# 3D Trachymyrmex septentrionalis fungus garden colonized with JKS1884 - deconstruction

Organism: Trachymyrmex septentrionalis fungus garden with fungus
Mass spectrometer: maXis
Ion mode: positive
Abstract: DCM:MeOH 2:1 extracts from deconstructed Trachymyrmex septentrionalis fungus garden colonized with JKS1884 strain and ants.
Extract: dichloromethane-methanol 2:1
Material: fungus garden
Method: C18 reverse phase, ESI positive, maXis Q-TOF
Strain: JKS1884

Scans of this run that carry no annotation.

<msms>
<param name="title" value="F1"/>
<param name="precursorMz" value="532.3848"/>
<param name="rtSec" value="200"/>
<mzs>114.1290 115.1328 183.1788 210.1484 213.1285 217.1247 221.0806 261.1978 289.1897 290.1927 357.2225 402.2755 403.2750 515.3567 516.3661</mzs>
<intensities>100 7 4 7 4 4 6 16 24 14 6 29 12 16 4</intensities>
</msms>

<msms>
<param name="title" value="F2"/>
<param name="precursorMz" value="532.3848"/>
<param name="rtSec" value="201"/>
<mzs>114.1294 115.1339 175.0730 190.0468 203.0656 208.0621 217.1176 221.0837 235.1377 245.1328 257.1693 261.2015 262.1735 262.1996 263.1232 271.1734 289.1959 290.1927 357.2129 358.2229 361.1992 374.2390 402.2773 403.2807 452.1005 515.3544 516.3621</mzs>
<intensities>100 5 5 4 16 10 8 6 5 7 4 16 4 4 11 5 30 8 8 5 4 6 25 10 5 8 4</intensities>
</msms>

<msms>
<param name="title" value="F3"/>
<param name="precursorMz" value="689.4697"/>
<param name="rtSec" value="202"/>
<mzs>114.1287 115.1316 175.1198 176.1232 185.1032 210.1486 227.1761 239.1511 261.1959 288.2025 289.1899 290.1929 357.2171 401.2841 402.2745 403.2764 515.3583 516.3610 689.4702</mzs>
<intensities>46 3 10 2 7 2 2 2 9 7 18 4 2 2 30 8 25 6 100</intensities>
</msms>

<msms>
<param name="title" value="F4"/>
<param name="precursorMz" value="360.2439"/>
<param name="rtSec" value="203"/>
<mzs>100.1141 114.1292 115.1306 136.0758 175.1212 185.1034 202.1078 216.1252 249.1607 277.1520 302.2217</mzs>
<intensities>37 100 5 27 20 9 7 9 22 6 11</intensities>
</msms>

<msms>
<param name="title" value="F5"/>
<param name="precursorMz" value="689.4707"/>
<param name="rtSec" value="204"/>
<mzs>114.1279 115.1312 175.1206 185.1037 261.1954 288.2025 289.1919 290.1959 357.2171 402.2742 403.2810 515.3572 516.3600 689.4720</mzs>
<intensities>55 3 11 8 8 7 19 3 3 33 9 24 9 100</intensities>
</msms>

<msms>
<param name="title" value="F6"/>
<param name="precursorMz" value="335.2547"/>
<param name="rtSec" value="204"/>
<mzs>100.1136 114.1285 115.1325 175.1198 185.1034 199.1806 200.1810 227.1741 233.1660 285.1902 302.2188</mzs>
<intensities>42 100 9 20 12 19 4 7 6 6 12</intensities>
</msms>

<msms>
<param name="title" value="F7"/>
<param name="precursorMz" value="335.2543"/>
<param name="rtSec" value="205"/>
<mzs>100.1138 114.1289 115.1320 175.1191 185.1039 199.1808 227.1746 285.1925 302.2166</mzs>
<intensities>34 100 8 19 14 21 8 5 9</intensities>
</msms>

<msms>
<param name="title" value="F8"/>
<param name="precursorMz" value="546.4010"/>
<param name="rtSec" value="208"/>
<mzs>100.1162 114.1290 115.1304 224.1679 261.1966 262.1989 277.1738 289.1919 290.1950 295.2012 402.2761 403.2863 529.3755</mzs>
<intensities>6 100 12 8 9 9 5 51 9 6 44 8 9</intensities>
</msms>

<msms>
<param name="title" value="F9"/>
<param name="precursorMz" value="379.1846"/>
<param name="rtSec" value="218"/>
<mzs>103.0091 114.1266 115.0496 135.0779 166.0518 178.0497 183.1169 204.0695 208.0482 210.1434 220.0975 221.0664 221.1016 222.0766 227.0995 231.1065 232.0598 232.0974 234.1130 244.1269 245.0845 253.1647 275.0883 281.0811 285.1841 287.1699 299.1993 306.0409</mzs>
<intensities>5 6 5 7 20 23 7 8 5 8 100 5 12 17 5 5 12 9 15 8 5 7 5 5 6 7 5 6</intensities>
</msms>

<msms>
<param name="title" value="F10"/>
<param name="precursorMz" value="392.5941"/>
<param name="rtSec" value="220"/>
<mzs>126.0247 157.0702 169.0648 181.1052 185.0981 186.1000 187.0969 229.0857 230.0524 258.0525 259.0581 277.1581 278.1562 300.0631 301.0629</mzs>
<intensities>15 4 4 6 100 18 5 7 5 15 8 13 7 19 4</intensities>
</msms>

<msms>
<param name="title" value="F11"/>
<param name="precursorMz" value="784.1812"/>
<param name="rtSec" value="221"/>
<mzs>126.0237 185.0988 186.1023 187.0938 555.0898 556.1015 681.1237 740.1970 741.1929 742.1998</mzs>
<intensities>7 100 16 11 5 7 6 67 24 12</intensities>
</msms>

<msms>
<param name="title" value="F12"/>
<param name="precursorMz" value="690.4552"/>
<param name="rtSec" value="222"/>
<mzs>114.1288 115.1307 142.0835 210.1521 227.1716 261.1960 262.2027 272.1556 289.1884 290.1911 374.2764 402.2735 403.2747 515.3578 516.3619 517.3681 602.0286 690.4491</mzs>
<intensities>100 8 5 5 7 33 6 5 64 13 6 97 32 83 35 6 4 7</intensities>
</msms>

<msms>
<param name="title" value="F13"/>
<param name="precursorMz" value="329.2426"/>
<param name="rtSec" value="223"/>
<mzs>99.0464 100.1137 112.0885 114.1295 117.0739 120.0794 121.0873 123.1140 128.1066 145.0458 170.0827 197.0228 197.0969 202.1084 216.1251 221.0500 227.0733 233.1689 253.0778 261.1646 295.1527 312.1782</mzs>
<intensities>4 18 13 100 4 10 5 6 5 9 4 7 4 30 8 4 5 4 5 6 4 4</intensities>
</msms>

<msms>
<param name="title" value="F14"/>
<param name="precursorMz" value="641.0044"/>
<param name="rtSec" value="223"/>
<mzs>114.1243 116.0751 120.0468 157.1067 172.1131 205.0868 214.1543 228.9764 231.0178 245.1159 259.0769 271.1337 276.0871 325.1403 369.1909 388.2547 413.2554 414.1765 501.0024 517.9976 524.1693 530.0475 531.0218 540.0015 602.0234 603.0292 617.7333 622.0215</mzs>
<intensities>6 6 7 7 7 6 7 7 10 8 7 8 6 7 10 9 6 9 8 10 6 6 7 7 100 13 6 7</intensities>
</msms>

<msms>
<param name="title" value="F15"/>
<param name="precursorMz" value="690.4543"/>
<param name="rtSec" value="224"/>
<mzs>114.0931 114.1285 115.1318 142.0899 210.1465 227.1791 228.1810 261.1930 262.1956 289.1894 290.1938 299.1685 357.2136 402.2726 403.2780 515.3579 516.3597 540.0103 602.0217</mzs>
<intensities>5 100 10 4 5 6 4 17 4 36 10 14 7 81 17 47 15 7 8</intensities>
</msms>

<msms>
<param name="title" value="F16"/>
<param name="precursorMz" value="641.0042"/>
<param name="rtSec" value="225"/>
<mzs>116.0729 128.1455 157.0994 211.1432 213.0426 227.0888 247.1503 263.1320 270.9987 271.1192 311.1761 321.1180 359.1499 408.0557 501.9707 509.9737 517.9980 538.0198 540.0049 582.0143 602.0251 602.9053 603.0246 622.0197 637.9683 639.2572 639.3328 641.0060</mzs>
<intensities>5 6 7 5 5 5 5 5 5 6 5 5 4 5 5 5 6 6 11 7 100 7 9 10 6 6 5 10</intensities>
</msms>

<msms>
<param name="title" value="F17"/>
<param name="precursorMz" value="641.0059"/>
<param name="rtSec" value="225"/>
<mzs>113.0610 148.0405 177.0331 207.1270 247.1071 255.0259 263.1262 281.1146 288.0529 325.1259 343.1147 359.1272 363.0586 378.1075 412.2268 437.0955 446.1268 455.9784 518.0004 539.9988 546.7515 582.0317 602.0213 603.0333 619.9904 622.0268 639.2576 641.0021</mzs>
<intensities>6 6 6 6 7 10 9 8 7 6 9 47 7 8 6 7 5 8 9 8 5 9 100 8 7 9 47 7</intensities>
</msms>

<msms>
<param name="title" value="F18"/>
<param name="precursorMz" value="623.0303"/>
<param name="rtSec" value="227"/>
<mzs>269.9372 287.9482 289.9431 329.9590 331.9546 351.9599 353.9548 393.9709 413.9791 415.9720 455.9881 457.9857 475.9944 477.9895 478.9879 540.0071 541.0086 558.0178 559.0251 623.0341</mzs>
<intensities>5 5 7 5 12 9 5 25 17 16 22 7 23 42 4 100 12 34 4 97</intensities>
</msms>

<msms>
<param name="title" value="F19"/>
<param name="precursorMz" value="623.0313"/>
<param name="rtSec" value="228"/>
<mzs>269.9346 287.9464 289.9425 291.9379 329.9578 331.9541 333.9475 351.9593 353.9550 373.9648 393.9696 395.9623 413.9770 415.9715 455.9872 457.9818 475.9923 477.9879 478.9878 540.0051 541.0085 558.0162 559.0184 623.0314</mzs>
<intensities>5 4 7 4 5 10 4 8 6 5 21 5 16 14 20 6 24 41 4 99 13 36 4 100</intensities>
</msms>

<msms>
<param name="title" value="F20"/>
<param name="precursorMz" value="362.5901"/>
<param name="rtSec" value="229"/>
<mzs>100.1141 101.1217 112.0830 114.1289 115.1317 120.0819 121.0826 130.1068 156.0993 165.0523 165.0933 167.0873 175.1210 185.1010 200.1173 224.1636 225.1668 226.1672 233.1640 234.1696 253.1611 261.1604 269.0921 288.2130 298.1842 299.2059 302.2168 316.2334</mzs>
<intensities>45 7 7 100 28 38 9 5 8 6 5 7 22 13 7 7 12 7 20 13 9 17 7 6 8 8 8 7</intensities>
</msms>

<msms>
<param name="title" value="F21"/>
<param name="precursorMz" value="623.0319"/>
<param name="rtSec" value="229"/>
<mzs>125.9919 269.9366 287.9459 289.9427 290.9284 291.9395 329.9585 331.9532 351.9594 373.9638 393.9695 395.9645 413.9759 415.9716 455.9861 457.9814 475.9917 477.9884 478.9880 540.0051 541.0072 558.0160 623.0310</mzs>
<intensities>4 5 5 6 4 4 5 10 8 4 22 4 14 15 19 7 23 37 5 100 11 32 88</intensities>
</msms>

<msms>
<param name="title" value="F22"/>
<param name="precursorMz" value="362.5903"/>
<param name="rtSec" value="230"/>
<mzs>100.1150 114.1298 115.1307 120.0810 128.1106 175.1193 185.1064 211.1442 224.1650 225.1565 225.1722 226.1732 227.1793 233.1636 253.1709 262.1596 267.1729 271.1715 286.1955 298.1864 299.2039 327.2121 337.2051</mzs>
<intensities>20 100 21 29 6 15 5 4 5 6 8 5 5 22 5 5 7 5 5 5 8 5 4</intensities>
</msms>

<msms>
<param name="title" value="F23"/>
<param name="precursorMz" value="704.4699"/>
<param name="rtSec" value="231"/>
<mzs>114.1283 115.1335 224.1659 241.1892 261.1958 262.1990 286.1769 289.1900 290.1950 303.2030 371.2319 402.2747 403.2755 404.2816 529.3741 530.3772 644.0165 704.4763</mzs>
<intensities>100 7 10 6 22 4 4 55 10 11 4 95 26 4 77 24 5 5</intensities>
</msms>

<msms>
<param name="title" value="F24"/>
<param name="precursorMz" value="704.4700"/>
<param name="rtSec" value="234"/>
<mzs>100.1119 114.1291 115.1315 224.1635 241.1883 261.1965 286.1756 289.1902 290.1950 303.1999 371.2303 374.2851 402.2745 403.2773 404.2759 529.3729 530.3787 531.3811 644.0118</mzs>
<intensities>5 100 5 6 7 13 5 51 12 14 9 4 97 24 5 73 21 4 8</intensities>
</msms>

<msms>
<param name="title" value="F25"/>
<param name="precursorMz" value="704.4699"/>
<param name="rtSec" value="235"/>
<mzs>100.1138 114.1292 115.1318 224.1666 241.1911 261.1950 262.2020 287.1805 289.1893 290.1926 303.2057 371.2390 402.2750 403.2762 529.3755 530.3821 622.0267 644.0110</mzs>
<intensities>10 100 8 10 12 14 5 4 38 8 7 5 79 23 51 20 4 12</intensities>
</msms>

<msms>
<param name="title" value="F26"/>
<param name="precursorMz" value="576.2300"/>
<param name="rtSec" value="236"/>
<mzs>114.1258 120.0785 126.0233 157.9962 159.0060 161.1371 177.9993 189.0948 201.0360 202.0434 203.0675 204.0491 217.0697 218.0783 219.0672 220.0792 233.1366 236.0780 241.0408 245.0783 261.0618 262.0620 293.0547 293.1758 305.1335 335.1364 340.2561 509.6959</mzs>
<intensities>5 5 6 9 9 5 4 4 7 5 7 4 100 45 17 7 5 5 4 5 22 11 6 5 6 5 5 5</intensities>
</msms>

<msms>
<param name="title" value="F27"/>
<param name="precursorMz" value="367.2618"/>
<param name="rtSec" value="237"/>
<mzs>100.1139 114.1299 120.0818 128.1083 128.1466 130.0452 156.1009 174.0919 175.1190 178.0477 185.0948 199.1179 215.1381 225.1686 233.1698 237.1661 242.1940 253.1676 261.1961 267.1823 270.1832 287.2034 298.1852 302.1801 305.1034 311.1228 329.1790 337.2627</mzs>
<intensities>21 100 24 7 15 4 10 13 11 5 8 8 5 11 10 4 6 6 4 5 4 5 6 6 4 5 6 9</intensities>
</msms>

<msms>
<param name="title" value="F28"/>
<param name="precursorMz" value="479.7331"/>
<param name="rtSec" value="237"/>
<mzs>110.0721 114.1315 157.0814 159.1129 160.1146 165.0761 166.0625 185.0703 188.0687 205.0996 220.1066 237.1299 269.1091 270.1073 299.1406 304.1422 313.1285 327.1234 332.1071 332.1368 333.1395 342.1530 344.1438 349.0755 384.2022 431.2142 432.2090 451.2631</mzs>
<intensities>24 12 5 100 9 7 6 8 12 8 7 6 9 8 6 21 5 6 6 32 8 9 6 5 6 15 9 6</intensities>
</msms>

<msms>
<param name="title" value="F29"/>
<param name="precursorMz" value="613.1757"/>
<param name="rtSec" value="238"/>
<mzs>102.0565 120.0445 130.0508 136.0409 137.0432 138.0545 164.0334 165.0381 182.0440 185.0728 186.0556 187.0607 199.0724 203.0855 204.0664 210.0378 217.0585 231.0711 247.1090 249.0865 283.0714 285.0855 309.1014 311.0733 312.0922 329.0782 347.0902 458.1256</mzs>
<intensities>6 31 10 100 9 10 32 5 30 13 33 9 6 17 36 17 4 10 7 29 10 6 4 7 6 10 7 5</intensities>
</msms>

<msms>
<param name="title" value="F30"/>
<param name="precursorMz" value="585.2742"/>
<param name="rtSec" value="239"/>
<mzs>114.1281 115.1306 116.0715 120.0834 213.1228 214.1275 234.1106 235.1149 261.1551 262.1051 303.1208 305.1360 306.1357 369.2376 374.2419 402.2779 548.3572 549.3461 558.0181</mzs>
<intensities>82 10 4 5 100 8 45 5 5 21 15 63 12 5 11 5 24 5 12</intensities>
</msms>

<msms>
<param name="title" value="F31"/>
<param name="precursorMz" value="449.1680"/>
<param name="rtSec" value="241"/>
<mzs>100.1136 114.1301 120.0815 145.0546 211.1528 233.1780 290.0772 336.0830 337.0853 449.1675</mzs>
<intensities>6 21 5 4 4 5 4 100 14 19</intensities>
</msms>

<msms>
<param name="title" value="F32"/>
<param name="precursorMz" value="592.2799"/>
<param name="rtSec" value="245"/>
<mzs>100.1144 114.1289 115.1314 175.1186 185.1020 233.1633 261.1588 388.2592 389.2606 402.2749 529.3647 562.3708 563.3759</mzs>
<intensities>10 100 5 6 5 6 6 20 5 7 4 29 7</intensities>
</msms>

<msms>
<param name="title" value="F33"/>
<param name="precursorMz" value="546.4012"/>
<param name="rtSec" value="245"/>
<mzs>100.1146 109.0702 114.1288 115.1350 175.1251 177.0614 185.0926 192.0640 207.0753 217.0661 224.1710 231.1899 247.1103 258.0160 261.1982 274.1190 283.0447 289.1891 290.1879 315.1769 367.1364 371.2320 385.0846 402.2762 403.2825 427.1998 493.9962 529.3914</mzs>
<intensities>9 7 100 11 10 6 6 6 7 8 9 6 6 6 31 6 7 71 9 7 6 5 7 48 10 7 9 12</intensities>
</msms>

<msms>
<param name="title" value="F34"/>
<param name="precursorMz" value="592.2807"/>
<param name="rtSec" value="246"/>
<mzs>100.1130 114.1291 115.1317 175.1171 185.1009 231.0164 233.1651 388.2604 389.2639 562.3735 563.3751</mzs>
<intensities>15 100 11 6 5 6 7 17 6 25 8</intensities>
</msms>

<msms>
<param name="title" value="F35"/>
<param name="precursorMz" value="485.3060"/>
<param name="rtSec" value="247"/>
<mzs>114.1294 115.1308 185.1021 203.0699 217.1234 221.0820 233.0138 233.1697 245.1182 247.1114 261.1592 263.1244 288.2049 289.1974 374.2431 375.2472 402.2724</mzs>
<intensities>100 8 5 7 5 25 9 8 6 4 4 6 5 5 15 5 4</intensities>
</msms>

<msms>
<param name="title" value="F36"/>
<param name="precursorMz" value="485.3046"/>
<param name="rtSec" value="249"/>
<mzs>114.1294 115.1307 175.1155 185.1034 203.0733 217.1267 221.0801 222.0882 234.1677 235.1343 245.1154 261.1614 263.1287 271.1808 288.2032 374.2427 455.2469</mzs>
<intensities>100 5 13 6 7 6 13 6 4 4 7 8 4 5 9 12 5</intensities>
</msms>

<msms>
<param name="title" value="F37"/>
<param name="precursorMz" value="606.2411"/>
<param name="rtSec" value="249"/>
<mzs>158.0009 159.0056 202.0503 217.0710 218.0749 219.0713 261.0601 262.0620 263.0598</mzs>
<intensities>19 7 7 100 39 6 99 11 7</intensities>
</msms>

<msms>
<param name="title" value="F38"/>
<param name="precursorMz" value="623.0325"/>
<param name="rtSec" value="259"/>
<mzs>269.9376 287.9486 289.9431 290.9267 291.9393 329.9583 331.9526 351.9595 373.9638 393.9701 395.9644 413.9767 415.9714 455.9868 457.9836 475.9938 477.9881 478.9871 540.0061 541.0082 558.0154 559.0181 623.0310</mzs>
<intensities>4 4 7 4 5 4 13 10 4 23 4 13 14 21 6 23 41 4 100 13 37 5 96</intensities>
</msms>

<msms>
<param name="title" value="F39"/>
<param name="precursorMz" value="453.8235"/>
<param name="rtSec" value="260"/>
<mzs>102.0917 145.0880 169.1400 183.1503 185.1635 197.1337 201.1603 202.1632 211.1454 212.1488 213.1584 215.1702 216.1775 227.1787 245.1211 277.2033 278.0522 285.1494 289.1988 310.2118 324.2284 325.2301 326.2476 337.0705 383.2625 395.2671 409.2780 410.2732</mzs>
<intensities>6 6 7 58 34 13 99 12 100 18 45 6 6 6 6 7 5 6 6 9 72 28 5 5 6 9 13 7</intensities>
</msms>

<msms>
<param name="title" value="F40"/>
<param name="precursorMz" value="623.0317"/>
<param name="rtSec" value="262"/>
<mzs>269.9358 287.9463 289.9430 291.9392 329.9578 331.9521 351.9601 353.9545 373.9637 393.9705 395.9667 413.9762 415.9716 455.9860 457.9835 475.9926 477.9889 478.9882 540.0057 541.0093 558.0162 559.0186 623.0322</mzs>
<intensities>4 4 5 4 4 13 7 4 4 19 4 13 12 19 6 20 35 4 91 12 31 4 100</intensities>
</msms>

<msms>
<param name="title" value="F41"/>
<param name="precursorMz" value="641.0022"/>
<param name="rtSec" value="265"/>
<mzs>114.1354 141.1006 145.0172 148.0034 157.0732 186.1212 214.1132 218.0301 239.1275 244.0896 244.1669 261.1895 270.1597 298.1522 299.1626 302.1510 304.1205 315.1819 336.2132 368.1767 411.2479 518.0243 527.2656 582.0233 602.0239 622.0044 622.0427 641.0001</mzs>
<intensities>7 9 9 7 9 19 7 7 9 8 10 7 8 14 13 22 7 10 8 7 13 8 11 17 100 9 12 20</intensities>
</msms>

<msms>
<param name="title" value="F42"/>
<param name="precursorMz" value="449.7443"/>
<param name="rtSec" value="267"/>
<mzs>114.1302 130.0639 157.0782 158.0784 159.0870 159.1148 160.1182 170.0555 183.1480 187.1074 188.0681 189.0728 205.0988 211.1333 269.1070 270.1596 271.1616 282.1629 285.1857 298.1526 302.1474 344.1318 353.1468 391.2058 411.2345 441.2013 442.1935 448.2307</mzs>
<intensities>10 10 24 12 11 62 9 5 8 13 15 6 14 5 8 100 20 7 5 53 16 9 6 5 28 14 6 6</intensities>
</msms>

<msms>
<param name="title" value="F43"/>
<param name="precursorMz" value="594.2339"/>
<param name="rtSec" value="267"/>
<mzs>131.0861 149.0987 171.1204 175.0751 177.0878 189.1260 199.1099 203.0698 203.1052 217.1216 221.0816 222.0844 227.1069 235.1327 245.1176 246.1161 263.1283 268.0966 269.0987 281.1386</mzs>
<intensities>9 5 7 8 5 9 7 49 7 25 100 13 6 14 34 5 20 92 21 7</intensities>
</msms>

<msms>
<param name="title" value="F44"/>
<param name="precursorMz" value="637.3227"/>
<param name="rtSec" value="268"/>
<mzs>268.0960 269.0994 296.0901 297.0966 298.0939 409.1783 602.0267</mzs>
<intensities>100 13 76 16 4 6 6</intensities>
</msms>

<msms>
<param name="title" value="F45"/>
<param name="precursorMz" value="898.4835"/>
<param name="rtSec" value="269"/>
<mzs>159.1081 263.1290 270.1604 271.1625 278.1845 298.1552 299.1562 302.1507 303.1493 344.1403 411.2386 412.2370 415.1614 415.2351 429.1902 441.1949 442.1852 486.2145 512.2299 599.2891 712.3818 713.3851 714.4056 757.3943 785.3909 786.4178 870.5020 898.4793</mzs>
<intensities>9 8 37 12 8 88 10 64 25 8 90 16 7 19 8 9 7 36 7 8 100 38 16 8 13 8 8 34</intensities>
</msms>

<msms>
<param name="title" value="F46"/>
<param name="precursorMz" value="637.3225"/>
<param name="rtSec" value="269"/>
<mzs>147.0449 268.0959 269.0962 296.0932 297.0904 409.1758 410.1733 602.0197</mzs>
<intensities>5 100 16 68 13 16 5 13</intensities>
</msms>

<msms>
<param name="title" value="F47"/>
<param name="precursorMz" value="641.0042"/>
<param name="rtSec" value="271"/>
<mzs>110.0765 114.1312 157.1059 199.0705 216.9054 245.9410 250.0233 268.0984 296.0916 297.0857 331.0057 337.2306 343.2234 377.1406 388.2760 394.2235 399.0476 534.3488 540.0056 580.9151 582.0372 586.3255 602.0260 603.0234 604.0335 622.0293 639.2814 640.9969</mzs>
<intensities>6 11 10 7 7 6 8 10 22 11 8 6 7 6 6 6 8 7 7 6 6 7 100 19 13 10 6 17</intensities>
</msms>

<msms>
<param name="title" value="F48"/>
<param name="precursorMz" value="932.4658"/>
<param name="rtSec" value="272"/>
<mzs>183.0779 205.0955 269.1131 302.1481 304.1404 305.1454 332.1375 333.1478 344.1409 415.2308 441.1916 445.2234 446.2253 478.2000 478.2508 486.2153 514.2465 614.2628 633.2866 634.2889 667.1495 746.3642 747.3666 748.3670 791.3765 792.3962 819.3773 904.4916</mzs>
<intensities>7 12 13 84 36 6 72 9 6 14 39 100 23 7 9 17 10 9 19 6 6 99 30 10 9 9 14 10</intensities>
</msms>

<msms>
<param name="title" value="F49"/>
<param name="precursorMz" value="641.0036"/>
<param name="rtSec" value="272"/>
<mzs>120.0836 124.1226 130.0465 201.0433 201.1664 213.1602 221.0843 235.1299 245.1204 280.9903 295.1808 296.0927 313.1727 314.1739 327.1162 328.0017 331.1927 351.9616 353.1815 409.1819 435.1461 469.3155 518.0110 524.9584 540.0224 602.0242 603.0319 641.0008</mzs>
<intensities>5 6 6 6 5 6 5 5 5 12 5 6 6 7 5 5 13 5 8 5 6 5 6 6 9 100 14 10</intensities>
</msms>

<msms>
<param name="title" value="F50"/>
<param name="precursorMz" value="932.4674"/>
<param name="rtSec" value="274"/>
<mzs>157.0722 205.0958 211.1454 302.1502 304.1387 332.1379 333.1442 344.1356 386.1973 415.2319 429.1898 441.2019 442.1919 445.2228 446.2217 469.1843 486.2030 486.2343 605.2917 633.2803 672.3004 746.3652 747.3726 748.3830 819.3901 904.4808 906.4821 932.4561</mzs>
<intensities>10 10 13 100 19 68 19 9 8 15 15 11 17 66 43 9 16 9 8 8 13 99 50 16 9 14 12 28</intensities>
</msms>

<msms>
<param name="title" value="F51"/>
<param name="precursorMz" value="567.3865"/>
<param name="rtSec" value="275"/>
<mzs>103.0876 114.1263 118.1242 175.1460 183.1537 186.1261 201.1609 211.1415 214.1183 215.1149 215.1758 216.1777 221.0805 266.0570 324.2246 325.2380 327.2028 328.2061 337.2025 398.2758 409.2780 412.2919 426.2668 427.2701 440.2834 506.4545 511.3182 512.3232</mzs>
<intensities>9 6 9 5 13 8 5 27 91 5 100 25 10 7 35 10 62 13 6 12 10 5 32 8 7 5 29 12</intensities>
</msms>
